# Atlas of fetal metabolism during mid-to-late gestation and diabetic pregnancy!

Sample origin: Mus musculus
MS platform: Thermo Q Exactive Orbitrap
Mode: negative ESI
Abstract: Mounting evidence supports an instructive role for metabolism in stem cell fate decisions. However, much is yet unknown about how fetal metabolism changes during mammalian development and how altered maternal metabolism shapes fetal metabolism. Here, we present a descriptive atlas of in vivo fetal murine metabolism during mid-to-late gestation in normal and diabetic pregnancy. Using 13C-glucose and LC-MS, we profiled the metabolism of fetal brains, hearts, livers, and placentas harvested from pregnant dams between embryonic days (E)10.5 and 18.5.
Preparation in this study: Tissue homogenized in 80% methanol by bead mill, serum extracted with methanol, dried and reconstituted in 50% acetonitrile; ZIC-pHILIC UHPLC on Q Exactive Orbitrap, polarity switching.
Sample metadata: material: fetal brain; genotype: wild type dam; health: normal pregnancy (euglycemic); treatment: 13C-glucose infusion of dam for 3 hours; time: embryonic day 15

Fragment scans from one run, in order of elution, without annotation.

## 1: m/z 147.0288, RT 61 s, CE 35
n	m/z	int
1	58.882	24
2	61.987	100
3	85.028	33
4	105.160	32
5	147.028	61

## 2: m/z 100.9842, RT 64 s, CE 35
n	m/z	int
1	56.994	100
2	60.992	57
3	61.987	4
4	99.041	5

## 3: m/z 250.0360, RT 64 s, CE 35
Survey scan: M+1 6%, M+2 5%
n	m/z	int
1	166.053	100

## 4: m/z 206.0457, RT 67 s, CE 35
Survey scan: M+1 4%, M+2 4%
n	m/z	int
1	79.956	6
2	166.053	100

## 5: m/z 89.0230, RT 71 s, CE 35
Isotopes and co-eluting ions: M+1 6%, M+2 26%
n	m/z	int
1	53.065	4
2	60.017	4
3	71.012	5
4	73.010	5
5	89.023	100

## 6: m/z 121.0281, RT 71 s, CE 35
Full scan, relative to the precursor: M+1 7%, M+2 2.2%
n	m/z	int
1	53.897	10
2	58.065	10
3	71.074	12
4	79.956	24
5	93.033	15
6	117.899	14
7	121.028	100

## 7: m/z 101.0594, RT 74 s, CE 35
n	m/z	int
1	56.995	6
2	57.033	44
3	59.012	39
4	59.024	16
5	59.049	7
6	60.008	100
7	62.996	7

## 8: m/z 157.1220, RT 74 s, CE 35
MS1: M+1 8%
n	m/z	int
1	74.992	4
2	90.970	30
3	95.049	4
4	110.122	3
5	113.060	22
6	157.122	100

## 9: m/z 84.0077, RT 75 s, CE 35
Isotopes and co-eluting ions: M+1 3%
n	m/z	int
1	55.077	100
2	55.931	99
3	60.023	77
4	63.885	86
5	65.943	88
6	65.960	81
7	66.929	91
8	67.068	95
9	68.076	76
10	68.937	97
11	70.892	80
12	74.041	87

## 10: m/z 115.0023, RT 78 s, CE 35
n	m/z	int
1	63.991	5
2	68.994	13
3	71.012	100
4	71.049	17

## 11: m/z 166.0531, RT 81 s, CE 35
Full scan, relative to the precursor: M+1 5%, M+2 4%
n	m/z	int
1	68.994	5
2	79.956	35
3	80.964	3
4	166.053	100

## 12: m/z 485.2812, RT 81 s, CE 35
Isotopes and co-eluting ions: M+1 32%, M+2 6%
n	m/z	int
1	53.919	1
2	53.921	5
3	469.248	1
4	485.281	100

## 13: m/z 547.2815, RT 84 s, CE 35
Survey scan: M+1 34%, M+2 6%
n	m/z	int
1	53.921	5
2	485.281	100

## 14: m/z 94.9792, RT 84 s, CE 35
n	m/z	int
1	76.969	100
2	94.979	77

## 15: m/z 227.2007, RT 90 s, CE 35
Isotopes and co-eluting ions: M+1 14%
n	m/z	int
1	227.099	1
2	227.125	1
3	227.153	1
4	227.201	100
5	227.238	1
6	227.290	2

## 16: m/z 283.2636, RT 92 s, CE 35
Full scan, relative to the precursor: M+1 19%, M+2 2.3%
n	m/z	int
1	283.147	1
2	283.197	1
3	283.263	100
4	283.397	1

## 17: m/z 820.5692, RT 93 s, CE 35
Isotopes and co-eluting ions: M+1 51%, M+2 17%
n	m/z	int
1	78.958	23
2	125.000	48
3	152.995	10
4	163.015	8
5	179.010	8
6	253.217	6
7	255.232	92
8	281.248	100
9	282.251	4

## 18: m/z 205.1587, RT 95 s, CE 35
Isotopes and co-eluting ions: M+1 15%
n	m/z	int
1	205.078	1
2	205.128	1
3	205.159	100
4	205.198	1
5	205.228	1

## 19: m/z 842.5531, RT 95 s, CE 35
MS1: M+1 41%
n	m/z	int
1	78.958	14
2	122.984	3
3	124.999	19
4	152.995	10
5	165.091	4
6	179.010	4
7	253.216	5
8	255.232	100
9	259.242	4
10	279.232	6
11	303.232	35
12	317.248	3

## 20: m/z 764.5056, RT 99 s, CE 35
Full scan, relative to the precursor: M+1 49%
n	m/z	int
1	78.958	26
2	125.000	51
3	152.995	9
4	163.015	8
5	179.010	9
6	225.185	9
7	227.201	100
8	253.217	83
9	255.232	13
10	281.248	10
11	303.232	7

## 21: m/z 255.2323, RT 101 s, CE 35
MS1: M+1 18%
n	m/z	int
1	255.116	1
2	255.232	100
3	255.277	1

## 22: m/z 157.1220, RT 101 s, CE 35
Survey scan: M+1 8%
n	m/z	int
1	113.060	1
2	157.122	100

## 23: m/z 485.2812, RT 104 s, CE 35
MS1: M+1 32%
n	m/z	int
1	53.919	1
2	53.921	5
3	469.252	1
4	485.281	100

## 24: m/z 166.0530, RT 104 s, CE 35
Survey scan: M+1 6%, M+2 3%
n	m/z	int
1	68.994	6
2	79.956	36
3	80.964	3
4	150.008	3
5	166.053	100

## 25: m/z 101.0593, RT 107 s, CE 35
n	m/z	int
1	52.028	14
2	57.033	45
3	59.012	82
4	59.024	30
5	60.008	100
6	87.869	11

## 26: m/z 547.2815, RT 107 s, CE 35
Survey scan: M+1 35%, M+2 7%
n	m/z	int
1	53.921	5
2	485.281	100

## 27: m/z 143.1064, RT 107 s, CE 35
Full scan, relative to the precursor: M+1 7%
n	m/z	int
1	143.064	1
2	143.106	100
3	143.154	2

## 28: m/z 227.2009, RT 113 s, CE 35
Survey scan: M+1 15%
n	m/z	int
1	209.165	6
2	227.201	100

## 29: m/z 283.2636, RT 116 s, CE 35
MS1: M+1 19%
n	m/z	int
1	283.152	1
2	283.197	1
3	283.263	100
4	283.393	1

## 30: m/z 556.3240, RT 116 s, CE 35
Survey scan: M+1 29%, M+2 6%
n	m/z	int
1	78.958	38
2	96.968	5
3	110.984	3
4	111.955	6
5	124.999	24
6	152.995	70
7	163.015	4
8	179.010	4
9	180.018	9
10	255.232	100
11	409.235	8
12	464.277	4

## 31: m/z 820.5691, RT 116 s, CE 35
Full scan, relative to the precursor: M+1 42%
n	m/z	int
1	78.958	23
2	125.000	50
3	152.995	9
4	163.015	8
5	179.010	7
6	253.217	6
7	255.232	91
8	281.248	100
9	282.252	3

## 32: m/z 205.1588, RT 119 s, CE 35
n	m/z	int
1	58.028	5
2	70.028	3
3	72.008	1
4	74.023	1
5	75.007	3
6	84.080	1
7	91.049	1
8	115.094	3
9	130.086	16
10	143.117	3
11	147.044	6
12	159.112	1
13	161.127	14
14	164.040	2
15	164.070	22
16	166.053	2
17	205.159	100

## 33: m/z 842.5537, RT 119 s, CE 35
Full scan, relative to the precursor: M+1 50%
n	m/z	int
1	78.958	14
2	124.999	19
3	152.994	13
4	179.010	4
5	253.216	4
6	255.232	100
7	259.243	4
8	279.232	6
9	303.232	36
10	317.248	3

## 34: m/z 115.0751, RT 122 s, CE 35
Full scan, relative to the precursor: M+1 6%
n	m/z	int
1	55.046	2
2	65.573	2
3	71.012	4
4	80.431	2
5	115.075	100

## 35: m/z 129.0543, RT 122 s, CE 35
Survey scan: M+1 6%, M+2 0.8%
n	m/z	int
1	58.992	100
2	59.996	11
3	68.994	77
4	78.014	9
5	85.028	13
6	129.054	93

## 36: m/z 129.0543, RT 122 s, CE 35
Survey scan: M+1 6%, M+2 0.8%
n	m/z	int
1	59.012	4
2	85.064	100
3	86.068	4
4	87.044	5

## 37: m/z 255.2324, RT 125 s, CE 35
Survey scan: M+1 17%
n	m/z	int
1	80.973	1
2	255.232	100

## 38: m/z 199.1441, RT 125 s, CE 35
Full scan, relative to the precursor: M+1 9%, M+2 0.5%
n	m/z	int
1	128.995	9
2	181.133	100
3	182.137	4
4	199.145	4

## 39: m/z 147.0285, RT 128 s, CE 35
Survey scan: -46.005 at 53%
n	m/z	int
1	61.987	32
2	85.028	46
3	87.007	63
4	129.018	34
5	136.103	24
6	147.028	100

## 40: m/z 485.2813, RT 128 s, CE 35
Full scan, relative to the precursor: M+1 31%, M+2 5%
n	m/z	int
1	53.919	1
2	53.921	5
3	469.252	1
4	485.281	100

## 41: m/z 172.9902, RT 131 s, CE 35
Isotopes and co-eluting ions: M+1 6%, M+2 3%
n	m/z	int
1	79.956	13
2	93.033	100
3	154.946	6
4	172.990	66

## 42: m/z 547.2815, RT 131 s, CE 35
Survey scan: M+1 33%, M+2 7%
n	m/z	int
1	53.921	5
2	485.281	100

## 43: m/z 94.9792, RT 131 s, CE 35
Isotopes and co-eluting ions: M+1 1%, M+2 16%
n	m/z	int
1	76.969	100
2	94.979	74

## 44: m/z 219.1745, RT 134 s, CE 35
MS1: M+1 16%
n	m/z	int
1	128.070	1
2	172.060	1
3	219.175	100

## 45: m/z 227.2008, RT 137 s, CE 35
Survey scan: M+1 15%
n	m/z	int
1	209.165	6
2	227.201	100

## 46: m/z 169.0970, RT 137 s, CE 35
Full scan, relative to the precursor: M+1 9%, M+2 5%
n	m/z	int
1	68.012	2
2	71.012	6
3	125.096	3
4	127.871	2
5	169.097	100

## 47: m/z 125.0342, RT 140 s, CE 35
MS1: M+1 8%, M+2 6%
n	m/z	int
1	54.275	5
2	69.034	7
3	83.990	17
4	91.241	18
5	91.246	8
6	125.034	100

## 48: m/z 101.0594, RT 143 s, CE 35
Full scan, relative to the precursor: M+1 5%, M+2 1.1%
n	m/z	int
1	57.033	100
2	59.013	9
3	59.024	4
4	59.049	27
5	60.008	20

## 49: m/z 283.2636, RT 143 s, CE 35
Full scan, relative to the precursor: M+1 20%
n	m/z	int
1	166.053	1
2	283.263	100

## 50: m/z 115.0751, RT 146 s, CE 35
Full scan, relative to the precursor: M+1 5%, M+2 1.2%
n	m/z	int
1	59.012	2
2	68.994	3
3	70.028	1
4	71.012	22
5	71.049	3
6	115.075	100

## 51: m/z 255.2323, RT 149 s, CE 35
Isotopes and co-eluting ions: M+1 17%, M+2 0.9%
n	m/z	int
1	255.125	2
2	255.178	1
3	255.232	100
4	255.290	1
